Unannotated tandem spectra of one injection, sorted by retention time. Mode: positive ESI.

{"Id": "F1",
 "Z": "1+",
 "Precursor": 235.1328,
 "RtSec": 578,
 "mz_array": [95.0856, 109.1013, 121.1012, 123.0571, 133.1015, 161.0598, 161.0966, 175.0751, 175.1119, 175.1480, 179.0709, 179.1068, 189.1273, 193.1222, 203.1079, 217.1226, 218.1265, 235.1326],
 "intensity_array": [99, 190, 125, 151, 143, 463, 122, 108, 161, 112, 101, 105, 155, 101, 123, 487, 105, 999]}

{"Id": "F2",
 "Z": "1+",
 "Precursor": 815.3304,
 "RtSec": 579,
 "mz_array": [195.0628, 213.0734, 281.0991, 282.1031, 299.1091, 367.1369, 368.1407, 385.1469, 453.1736, 471.1845, 539.2091, 540.2134, 557.2213, 625.2469, 643.2590, 711.2806, 729.2948, 815.3298],
 "intensity_array": [463, 130, 846, 146, 125, 473, 73, 146, 301, 123, 163, 61, 70, 89, 41, 48, 52, 999]}

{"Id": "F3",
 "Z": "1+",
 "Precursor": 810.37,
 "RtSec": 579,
 "mz_array": [87.0442, 105.0546, 155.0704, 156.0738, 173.0811, 191.0914, 241.1072, 242.1101, 243.0660, 259.1175, 260.1202, 277.1285, 327.1451, 345.1532, 346.1607, 363.1665, 431.1915, 464.1796],
 "intensity_array": [149, 15, 999, 77, 123, 20, 151, 15, 12, 131, 15, 35, 35, 106, 12, 21, 38, 11]}

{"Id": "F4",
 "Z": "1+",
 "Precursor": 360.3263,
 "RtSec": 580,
 "mz_array": [83.0856, 107.0854, 113.1325, 114.1278, 115.1311, 126.1277, 133.1013, 135.0804, 136.0836, 166.1228, 191.1423, 247.2056, 248.2010, 278.2474, 329.1740, 342.3156, 343.1907, 360.3263],
 "intensity_array": [8, 7, 12, 87, 6, 15, 7, 47, 5, 22, 6, 22, 16, 18, 6, 9, 5, 999]}

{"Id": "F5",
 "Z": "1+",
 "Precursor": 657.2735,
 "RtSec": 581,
 "mz_array": [195.0627, 209.0788, 213.0734, 281.0993, 282.1026, 295.1145, 296.1172, 299.1100, 367.1366, 381.1528, 382.1540, 385.1457, 467.1893, 468.1898, 471.1830, 553.2245, 554.2243, 657.2714],
 "intensity_array": [268, 190, 128, 386, 45, 297, 37, 161, 115, 237, 64, 161, 168, 50, 98, 90, 34, 999]}

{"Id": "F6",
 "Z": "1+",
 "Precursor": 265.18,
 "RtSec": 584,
 "mz_array": [81.0700, 95.0856, 105.0701, 107.0852, 109.1012, 121.1014, 135.0440, 159.1164, 163.1117, 191.1064, 205.1025, 209.1174, 210.1208, 219.1746, 233.1543, 237.1279, 247.1695, 265.1811],
 "intensity_array": [26, 27, 19, 20, 24, 26, 52, 18, 36, 88, 18, 122, 18, 93, 24, 26, 21, 999]}

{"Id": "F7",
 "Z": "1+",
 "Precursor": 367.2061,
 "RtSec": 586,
 "mz_array": [95.0856, 133.0650, 327.1566, 337.1588, 338.1637, 350.2847, 351.1748, 352.1824, 353.1854, 367.2063],
 "intensity_array": [5, 7, 5, 19, 6, 61, 20, 59, 21, 999]}

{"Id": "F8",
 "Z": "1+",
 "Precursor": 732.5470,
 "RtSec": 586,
 "mz_array": [87.0443, 97.0649, 99.0806, 101.0962, 115.0755, 117.0911, 118.0944, 135.1016, 157.1228, 159.1384, 175.1330, 176.1367, 233.1749, 234.1787, 291.2159, 447.3485, 448.3468],
 "intensity_array": [17, 19, 51, 42, 129, 999, 60, 12, 19, 12, 390, 38, 126, 19, 29, 75, 23]}

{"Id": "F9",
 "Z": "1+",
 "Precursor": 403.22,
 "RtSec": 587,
 "mz_array": [81.0701, 93.0699, 95.0856, 105.0699, 107.0856, 109.1012, 119.0856, 121.1015, 137.0964, 153.0894, 182.9299, 237.1460, 244.8467, 367.2461, 368.2495, 372.3260, 386.2850, 386.3411],
 "intensity_array": [21, 17, 21, 18, 27, 18, 20, 23, 16, 16, 16, 31, 30, 999, 271, 18, 20, 33]}

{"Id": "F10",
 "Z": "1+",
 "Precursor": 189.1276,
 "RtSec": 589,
 "mz_array": [105.0700, 119.0857, 133.1012, 143.0856, 145.1014, 146.1045, 147.0808, 147.1167, 149.0237, 156.0936, 157.0969, 159.1171, 160.1203, 161.0962, 171.1170, 172.1204, 174.1037, 189.1275],
 "intensity_array": [28, 49, 45, 42, 125, 21, 35, 45, 52, 282, 43, 168, 29, 21, 754, 140, 37, 999]}

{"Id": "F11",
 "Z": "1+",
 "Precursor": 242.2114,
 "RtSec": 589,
 "mz_array": [81.0701, 83.0857, 93.0700, 95.0856, 97.1013, 107.0856, 109.1013, 111.1169, 119.0856, 121.1013, 123.1168, 133.1012, 147.1169, 151.1119, 189.1638, 193.1224, 207.1745, 242.2124],
 "intensity_array": [599, 438, 148, 999, 630, 203, 657, 207, 440, 166, 405, 667, 164, 202, 659, 260, 295, 166]}

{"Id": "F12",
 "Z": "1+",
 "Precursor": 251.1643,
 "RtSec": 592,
 "mz_array": [81.0702, 93.0699, 95.0856, 105.0701, 107.0855, 109.1013, 121.1013, 123.1170, 133.1013, 135.1168, 149.1330, 177.0911, 189.1642, 191.1067, 195.1019, 233.1541, 234.1582, 251.1641],
 "intensity_array": [220, 148, 274, 138, 198, 204, 197, 203, 169, 127, 124, 155, 388, 623, 227, 534, 133, 999]}

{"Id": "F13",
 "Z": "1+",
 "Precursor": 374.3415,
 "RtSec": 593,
 "mz_array": [83.0856, 85.1014, 86.1048, 95.0858, 107.0857, 109.1011, 114.1279, 115.1311, 126.1278, 127.1483, 135.0805, 166.1228, 191.1430, 248.2008, 261.2215, 292.2627, 356.3311, 374.3419],
 "intensity_array": [10, 125, 10, 7, 9, 7, 111, 7, 18, 13, 31, 22, 7, 19, 21, 16, 11, 999]}

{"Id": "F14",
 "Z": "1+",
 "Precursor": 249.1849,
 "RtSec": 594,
 "mz_array": [95.0857, 107.0858, 121.1012, 133.1013, 147.1169, 161.1326, 163.1483, 171.1168, 173.1327, 177.1640, 189.1639, 203.1797, 207.1746, 209.1538, 213.1640, 214.1676, 231.1746, 249.1848],
 "intensity_array": [90, 99, 68, 137, 125, 84, 159, 72, 117, 72, 95, 142, 94, 112, 333, 91, 202, 999]}

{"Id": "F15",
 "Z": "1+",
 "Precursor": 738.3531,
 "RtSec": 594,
 "mz_array": [87.0443, 95.0855, 101.0600, 119.0704, 155.0705, 156.0735, 173.0814, 187.0966, 205.1079, 241.1075, 242.1108, 259.1166, 260.1209, 291.1434, 292.1455, 327.1461, 345.1555, 483.2719],
 "intensity_array": [124, 16, 73, 49, 999, 100, 120, 19, 19, 124, 18, 140, 18, 33, 15, 16, 72, 15]}

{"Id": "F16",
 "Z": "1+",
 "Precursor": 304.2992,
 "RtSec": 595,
 "mz_array": [91.0543, 92.0576, 212.2374, 213.2408, 304.2993],
 "intensity_array": [434, 36, 234, 44, 999]}

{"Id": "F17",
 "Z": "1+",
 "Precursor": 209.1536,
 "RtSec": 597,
 "mz_array": [81.0702, 93.0702, 95.0856, 107.0855, 109.1014, 111.1169, 119.0729, 121.1013, 123.1171, 135.1169, 149.1326, 150.0665, 154.0420, 163.1486, 168.0770, 191.1426, 194.1300, 209.1538],
 "intensity_array": [16, 19, 18, 23, 13, 26, 14, 21, 15, 24, 17, 49, 570, 17, 42, 13, 13, 999]}

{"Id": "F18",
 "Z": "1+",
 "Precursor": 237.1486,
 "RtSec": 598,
 "mz_array": [81.0701, 95.0857, 107.0856, 109.1012, 121.1010, 123.0804, 127.0753, 135.0805, 135.1166, 153.0912, 173.1331, 175.1484, 177.1278, 191.1432, 197.1536, 209.1534, 219.1382, 237.1486],
 "intensity_array": [137, 174, 127, 122, 122, 112, 152, 118, 105, 457, 135, 152, 96, 119, 171, 215, 277, 999]}

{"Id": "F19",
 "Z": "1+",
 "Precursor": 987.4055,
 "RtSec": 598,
 "mz_array": [79.0973, 107.8977, 119.0213, 195.0629, 213.0737, 281.0992, 282.1019, 299.1088, 367.1371, 453.1733, 539.2118, 558.9850, 605.6253, 625.2471, 711.2761, 987.4067],
 "intensity_array": [40, 33, 37, 582, 96, 999, 155, 72, 534, 306, 159, 50, 45, 55, 39, 625]}

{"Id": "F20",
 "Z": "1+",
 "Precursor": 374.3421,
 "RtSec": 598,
 "mz_array": [81.0701, 83.0856, 85.1014, 87.0442, 95.0855, 107.0857, 109.1012, 114.1279, 119.0856, 133.1013, 135.0806, 136.0218, 149.0962, 163.1119, 261.2211, 356.3317, 357.3350, 374.3419],
 "intensity_array": [20, 23, 74, 32, 24, 21, 22, 101, 20, 21, 34, 22, 20, 23, 47, 50, 19, 999]}

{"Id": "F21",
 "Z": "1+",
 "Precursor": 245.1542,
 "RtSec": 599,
 "mz_array": [81.0702, 83.0858, 87.0441, 91.0543, 95.0855, 97.1013, 105.0332, 121.1013, 135.1169, 157.1014, 159.1171, 160.1211, 163.0759, 163.1119, 185.1326, 195.1382, 227.1433, 245.1537],
 "intensity_array": [152, 135, 73, 221, 83, 114, 67, 160, 93, 85, 352, 73, 72, 153, 124, 80, 149, 999]}

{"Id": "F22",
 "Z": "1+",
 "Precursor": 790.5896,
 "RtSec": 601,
 "mz_array": [87.0442, 97.0650, 99.0805, 101.0964, 115.0755, 117.0911, 118.0945, 157.1227, 159.1379, 173.1173, 175.1331, 176.1365, 233.1751, 234.1785, 291.2162, 349.2601, 447.3472, 448.3510],
 "intensity_array": [30, 27, 67, 40, 143, 999, 60, 16, 16, 14, 391, 42, 134, 21, 21, 14, 60, 20]}

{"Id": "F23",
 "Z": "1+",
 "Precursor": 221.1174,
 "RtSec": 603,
 "mz_array": [81.0702, 95.0857, 109.1015, 119.0491, 119.0854, 121.1013, 133.1014, 147.0441, 147.1171, 148.0474, 161.0953, 161.1326, 165.0547, 166.0582, 175.1121, 175.1482, 203.1064, 221.1170],
 "intensity_array": [53, 60, 44, 59, 66, 50, 53, 999, 47, 127, 41, 39, 512, 61, 55, 103, 162, 76]}

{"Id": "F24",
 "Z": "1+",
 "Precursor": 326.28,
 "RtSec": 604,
 "mz_array": [111.0440, 115.0389, 153.0547, 154.0581, 181.0495, 182.0529, 192.1100, 209.1173, 210.1207, 211.1230, 237.1122, 238.1155, 239.1177, 269.1380, 270.1414, 271.1435, 294.1776, 326.2839],
 "intensity_array": [57, 32, 76, 62, 40, 44, 55, 506, 999, 130, 361, 890, 141, 58, 201, 37, 94, 180]}

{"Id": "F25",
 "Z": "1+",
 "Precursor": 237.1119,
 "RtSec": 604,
 "mz_array": [83.0493, 109.0285, 111.0442, 125.0598, 135.0441, 153.0548, 154.0581, 163.0392, 163.1119, 181.0496, 181.1224, 191.1067, 192.1102, 195.1016, 209.1174, 210.1208, 219.1017, 237.1120],
 "intensity_array": [55, 29, 241, 69, 34, 238, 24, 30, 47, 97, 113, 195, 34, 28, 999, 164, 36, 123]}

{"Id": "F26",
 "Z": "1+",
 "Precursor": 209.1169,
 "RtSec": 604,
 "mz_array": [83.0494, 93.0700, 97.0649, 107.0493, 107.0857, 109.0285, 111.0442, 121.1013, 125.0599, 135.0442, 145.1012, 153.0548, 163.1120, 181.1225, 182.1258, 191.1068, 193.0859, 209.1174],
 "intensity_array": [153, 42, 72, 76, 44, 92, 310, 44, 206, 70, 44, 315, 105, 297, 47, 233, 39, 999]}

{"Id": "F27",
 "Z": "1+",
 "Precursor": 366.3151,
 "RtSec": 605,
 "mz_array": [171.1380, 366.3158],
 "intensity_array": [18, 999]}

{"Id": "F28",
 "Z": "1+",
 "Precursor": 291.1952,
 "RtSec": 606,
 "mz_array": [203.1069, 233.1537, 249.1850, 250.1883, 291.1954],
 "intensity_array": [10, 41, 999, 245, 343]}

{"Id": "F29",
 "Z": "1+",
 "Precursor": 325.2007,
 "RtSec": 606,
 "mz_array": [111.0441, 153.0549, 154.0582, 155.0597, 183.0552, 192.1102, 209.1174, 210.1208, 211.1232, 212.1258, 237.1123, 238.1158, 239.1180, 240.1205, 253.1341, 270.1418, 271.1437, 295.1801],
 "intensity_array": [45, 56, 60, 51, 38, 37, 382, 613, 874, 76, 183, 483, 999, 117, 38, 74, 260, 118]}

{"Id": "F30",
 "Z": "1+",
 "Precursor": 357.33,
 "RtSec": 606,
 "mz_array": [81.0703, 93.0699, 95.0854, 99.0442, 109.1014, 115.0393, 121.1014, 131.0707, 133.1012, 135.1171, 155.1066, 183.1018, 197.1171, 215.1282, 296.2939, 339.2882, 340.3005, 357.3348],
 "intensity_array": [12, 9, 13, 119, 11, 7, 7, 10, 7, 6, 14, 109, 9, 391, 12, 9, 98, 999]}

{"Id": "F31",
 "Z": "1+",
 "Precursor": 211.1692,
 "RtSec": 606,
 "mz_array": [81.0701, 83.0858, 85.0650, 85.1014, 95.0493, 95.0856, 97.1013, 109.0649, 109.1013, 110.1047, 113.0598, 123.0805, 123.1169, 127.0755, 137.0961, 141.0911, 165.1640, 211.1695],
 "intensity_array": [299, 277, 99, 162, 79, 690, 210, 279, 698, 73, 91, 373, 306, 597, 144, 151, 349, 999]}

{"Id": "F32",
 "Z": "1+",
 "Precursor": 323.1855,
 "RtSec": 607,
 "mz_array": [115.0390, 119.0857, 161.0963, 207.1017, 231.1381, 235.0963, 239.1277, 245.1538, 249.1117, 263.1642, 264.1674, 275.1639, 279.1960, 291.1590, 292.1624, 305.1743, 306.1778, 323.1854],
 "intensity_array": [43, 40, 41, 98, 62, 46, 99, 111, 109, 152, 38, 43, 131, 505, 127, 317, 86, 999]}

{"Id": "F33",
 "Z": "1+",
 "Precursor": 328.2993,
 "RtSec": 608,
 "mz_array": [81.0701, 95.0857, 109.1013, 328.2998],
 "intensity_array": [6, 8, 6, 999]}

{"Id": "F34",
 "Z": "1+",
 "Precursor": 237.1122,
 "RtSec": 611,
 "mz_array": [81.0702, 83.0858, 95.0856, 107.0856, 109.1013, 111.0442, 121.1013, 125.0599, 135.1169, 153.0548, 165.0912, 181.0497, 181.1224, 191.1064, 195.1011, 197.1535, 209.1173, 237.1103],
 "intensity_array": [368, 427, 504, 261, 392, 446, 437, 297, 286, 363, 442, 445, 699, 454, 212, 246, 999, 378]}

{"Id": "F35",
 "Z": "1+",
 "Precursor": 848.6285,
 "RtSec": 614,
 "mz_array": [81.0702, 87.0441, 97.0650, 99.0805, 101.0963, 115.0753, 117.0911, 118.0944, 157.1231, 159.1381, 175.1330, 176.1365, 233.1747, 234.1789, 447.3468, 448.3506],
 "intensity_array": [13, 31, 35, 42, 38, 129, 999, 47, 14, 13, 347, 38, 105, 13, 87, 15]}

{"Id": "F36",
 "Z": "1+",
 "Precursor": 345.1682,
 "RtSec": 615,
 "mz_array": [81.0701, 95.0857, 107.0857, 109.1014, 113.0598, 121.1013, 163.0755, 185.1324, 213.1286, 231.1383, 251.2004, 257.0785, 263.1639, 289.1044, 290.1078, 305.1672, 328.3005, 345.1674],
 "intensity_array": [15, 16, 14, 12, 15, 15, 13, 16, 15, 33, 12, 11, 17, 999, 197, 38, 50, 179]}

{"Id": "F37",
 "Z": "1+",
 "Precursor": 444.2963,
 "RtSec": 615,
 "mz_array": [95.0857, 107.0856, 109.1013, 111.0442, 117.0910, 121.1010, 153.0548, 181.0497, 191.1069, 209.1174, 210.1210, 219.1026, 237.1123, 238.1157, 265.1798, 293.1745, 294.1779, 427.2707],
 "intensity_array": [29, 32, 32, 32, 45, 29, 33, 96, 49, 454, 66, 35, 999, 159, 32, 601, 144, 40]}

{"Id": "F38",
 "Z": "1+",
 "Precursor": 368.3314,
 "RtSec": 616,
 "mz_array": [368.3314],
 "intensity_array": [999]}

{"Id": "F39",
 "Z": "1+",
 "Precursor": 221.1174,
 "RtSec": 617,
 "mz_array": [85.0286, 86.0320, 95.0857, 119.0856, 133.1013, 137.0598, 137.0962, 147.1170, 157.1013, 160.0884, 161.0963, 165.0548, 175.1119, 176.1155, 188.0834, 193.1227, 203.1067, 221.1172],
 "intensity_array": [999, 61, 31, 50, 153, 91, 57, 81, 33, 68, 162, 112, 580, 91, 50, 77, 72, 409]}

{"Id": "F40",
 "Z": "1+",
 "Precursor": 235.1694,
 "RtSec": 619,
 "mz_array": [123.0441, 179.1068, 180.1101, 235.1694],
 "intensity_array": [15, 245, 36, 999]}

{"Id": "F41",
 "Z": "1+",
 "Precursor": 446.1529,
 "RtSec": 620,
 "mz_array": [81.0700, 86.0967, 95.0854, 107.0856, 119.0854, 120.0809, 218.1516, 225.0435, 300.2894, 318.2404, 319.2437],
 "intensity_array": [13, 23, 13, 10, 11, 23, 12, 12, 11, 999, 269]}

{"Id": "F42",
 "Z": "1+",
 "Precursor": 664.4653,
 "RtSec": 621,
 "mz_array": [87.0443, 89.0598, 93.0700, 95.0492, 119.0857, 121.0646, 131.0708, 133.0861, 147.0805, 149.0963, 157.1013, 165.0911, 177.1125, 233.1909, 277.2164, 278.2197, 313.2346, 321.2437],
 "intensity_array": [383, 999, 69, 61, 89, 286, 66, 870, 173, 75, 56, 165, 206, 276, 481, 55, 139, 134]}

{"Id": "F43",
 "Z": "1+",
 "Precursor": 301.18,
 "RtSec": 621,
 "mz_array": [81.0702, 93.0698, 95.0857, 107.0859, 109.1012, 119.0856, 121.1013, 123.1169, 135.1168, 159.1169, 171.1169, 185.1331, 241.1598, 245.0949, 261.1839, 269.1545, 283.2048, 301.1755],
 "intensity_array": [240, 141, 239, 178, 204, 170, 157, 153, 157, 133, 139, 150, 142, 235, 169, 160, 240, 999]}

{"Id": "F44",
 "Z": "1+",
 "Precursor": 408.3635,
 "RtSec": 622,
 "mz_array": [81.0701, 83.0859, 89.0598, 93.0699, 95.0855, 107.0857, 109.0650, 109.1013, 119.0857, 121.1014, 123.0802, 133.1014, 147.1169, 173.0958, 242.9841, 367.1888, 390.3149, 408.3633],
 "intensity_array": [12, 9, 9, 8, 14, 12, 8, 15, 11, 9, 7, 10, 8, 8, 22, 8, 12, 999]}

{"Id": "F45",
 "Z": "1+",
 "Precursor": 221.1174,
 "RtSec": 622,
 "mz_array": [105.0700, 121.0648, 133.1013, 137.0598, 147.0804, 147.1168, 161.0963, 162.0997, 165.0548, 166.0582, 175.1119, 176.1154, 179.1068, 180.1102, 193.1224, 203.1067, 204.1101, 221.1175],
 "intensity_array": [28, 17, 42, 146, 18, 28, 999, 146, 798, 98, 228, 37, 595, 108, 47, 201, 38, 746]}

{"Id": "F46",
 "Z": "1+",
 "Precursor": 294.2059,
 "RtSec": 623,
 "mz_array": [90.9767, 95.0856, 109.1012, 161.0963, 162.0997, 165.0548, 165.0911, 175.1119, 179.1068, 203.1067, 204.1103, 207.1017, 221.1175, 221.1539, 222.1208, 239.1278, 245.2265, 277.1806],
 "intensity_array": [33, 30, 31, 305, 43, 154, 119, 88, 83, 391, 71, 50, 999, 79, 173, 79, 39, 29]}

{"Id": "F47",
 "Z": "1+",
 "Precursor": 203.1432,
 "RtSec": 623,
 "mz_array": [119.0856, 133.1012, 143.0856, 145.1012, 155.0854, 156.0935, 157.1014, 158.1049, 159.1172, 161.0963, 161.1325, 162.0997, 170.1091, 171.1123, 175.1117, 185.1326, 186.1358, 203.1432],
 "intensity_array": [24, 6, 11, 9, 7, 9, 57, 10, 9, 31, 24, 6, 114, 19, 7, 293, 59, 999]}

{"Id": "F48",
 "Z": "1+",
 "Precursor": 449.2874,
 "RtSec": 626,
 "mz_array": [81.0702, 87.0442, 95.0856, 107.0856, 109.1013, 111.0419, 119.0858, 127.0363, 171.0631, 199.0943, 267.0972, 337.1620, 449.2885],
 "intensity_array": [8, 7, 9, 7, 6, 10, 6, 8, 6, 7, 6, 16, 999]}

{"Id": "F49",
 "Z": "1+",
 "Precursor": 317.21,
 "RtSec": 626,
 "mz_array": [81.0701, 91.0543, 95.0857, 107.0856, 109.0649, 109.1013, 119.0856, 121.1013, 123.1168, 133.1013, 147.1171, 159.1172, 161.0963, 206.0812, 262.1438, 299.1998, 300.2684, 317.2064],
 "intensity_array": [34, 22, 41, 33, 21, 33, 21, 24, 21, 22, 23, 20, 34, 25, 999, 32, 23, 297]}

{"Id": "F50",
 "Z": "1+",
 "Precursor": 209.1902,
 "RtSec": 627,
 "mz_array": [83.0494, 83.0857, 95.0856, 97.0649, 107.0857, 109.1012, 111.0806, 121.1013, 123.0805, 125.0962, 135.1169, 139.1122, 150.0663, 153.1276, 167.1433, 168.0768, 168.1465, 209.1902],
 "intensity_array": [118, 53, 132, 58, 55, 80, 179, 42, 47, 162, 101, 41, 53, 232, 280, 63, 40, 999]}

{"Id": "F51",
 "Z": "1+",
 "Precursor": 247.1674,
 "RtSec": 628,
 "mz_array": [124.0870, 125.0907, 148.0869, 165.1137, 189.1134, 206.1400, 219.1753, 225.0432, 227.0224, 247.1682],
 "intensity_array": [892, 69, 31, 20, 12, 13, 11, 999, 154, 56]}

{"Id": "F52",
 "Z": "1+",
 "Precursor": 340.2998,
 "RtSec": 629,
 "mz_array": [81.0701, 83.0494, 84.0526, 95.0856, 105.0336, 109.1014, 127.0577, 135.1169, 163.0756, 169.1047, 170.1080, 200.1468, 229.1259, 230.1294, 231.1383, 260.1678, 261.1707, 303.0566],
 "intensity_array": [30, 737, 50, 40, 34, 36, 30, 93, 52, 999, 143, 83, 313, 57, 64, 826, 179, 30]}

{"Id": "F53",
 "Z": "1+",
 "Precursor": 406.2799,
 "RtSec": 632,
 "mz_array": [81.0701, 107.0856, 109.1013, 129.0183, 130.0216, 137.0962, 139.0029, 157.0132, 185.0810, 186.0843, 223.0639, 225.0437, 251.0071, 259.1539, 260.1572, 290.1057, 299.0618, 327.2502],
 "intensity_array": [28, 31, 24, 970, 62, 62, 26, 73, 999, 127, 53, 28, 67, 281, 59, 28, 26, 49]}

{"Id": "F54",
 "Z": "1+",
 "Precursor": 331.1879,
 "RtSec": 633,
 "mz_array": [91.0543, 95.0856, 240.2686, 275.1253, 276.1286, 331.1877],
 "intensity_array": [31, 10, 18, 868, 177, 999]}

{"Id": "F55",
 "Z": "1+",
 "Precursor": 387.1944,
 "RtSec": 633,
 "mz_array": [95.0855, 107.0854, 109.1014, 111.0444, 135.0804, 153.0548, 163.0755, 163.1115, 181.0496, 181.1227, 191.1068, 209.1175, 210.1208, 219.1025, 237.1123, 238.1156, 293.1736, 331.1304],
 "intensity_array": [43, 32, 47, 43, 37, 94, 33, 29, 59, 34, 61, 999, 161, 43, 956, 159, 85, 150]}

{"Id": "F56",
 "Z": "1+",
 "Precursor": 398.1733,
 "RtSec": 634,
 "mz_array": [83.0839, 98.9822, 101.0941, 143.0083, 163.0754, 199.0732, 219.1383, 299.1615, 331.1875, 357.1476, 358.1508, 375.1569],
 "intensity_array": [18, 11, 28, 11, 18, 82, 36, 33, 13, 999, 253, 11]}

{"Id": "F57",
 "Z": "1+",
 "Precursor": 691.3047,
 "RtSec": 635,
 "mz_array": [87.0441, 89.0599, 233.1899, 277.2163, 357.1477, 358.1510, 375.1578, 691.3045],
 "intensity_array": [13, 17, 12, 12, 999, 183, 14, 270]}

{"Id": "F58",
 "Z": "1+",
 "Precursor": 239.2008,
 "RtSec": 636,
 "mz_array": [81.0338, 81.0701, 83.0856, 85.1014, 95.0493, 95.0856, 97.0648, 97.1012, 107.0855, 109.1013, 113.0598, 123.1170, 127.0755, 151.1118, 163.1487, 167.1425, 221.1904, 239.2007],
 "intensity_array": [145, 151, 135, 633, 145, 266, 75, 93, 76, 364, 793, 168, 184, 83, 82, 94, 78, 999]}

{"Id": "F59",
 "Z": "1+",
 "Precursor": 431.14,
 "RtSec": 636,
 "mz_array": [90.9768, 111.0441, 120.9648, 125.0596, 153.0547, 158.9643, 181.0495, 181.1223, 191.1068, 209.1174, 210.1208, 219.1017, 226.9516, 237.1123, 238.1157, 293.1743, 375.0805, 376.0834],
 "intensity_array": [34, 49, 90, 18, 99, 33, 62, 32, 66, 999, 167, 30, 24, 918, 162, 85, 87, 20]}

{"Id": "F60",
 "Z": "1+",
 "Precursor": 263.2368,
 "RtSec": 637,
 "mz_array": [79.0544, 81.0701, 83.0856, 91.0541, 93.0700, 95.0856, 107.0856, 109.1012, 119.0856, 121.1012, 123.1169, 133.1012, 135.1166, 147.1169, 149.1326, 161.1327, 245.2262, 263.2367],
 "intensity_array": [154, 928, 205, 149, 239, 999, 258, 649, 204, 267, 309, 237, 195, 191, 175, 152, 405, 964]}

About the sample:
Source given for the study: environmental samples
MS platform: Q Exactive
Preparation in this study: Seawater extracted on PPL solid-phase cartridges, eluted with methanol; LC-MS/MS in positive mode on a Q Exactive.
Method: positive mode
Extract: PPL solid-phase extraction
Material: seawater dissolved organic matter
Project: Marine DOM Hawaii K-Bay Survey
MassIVE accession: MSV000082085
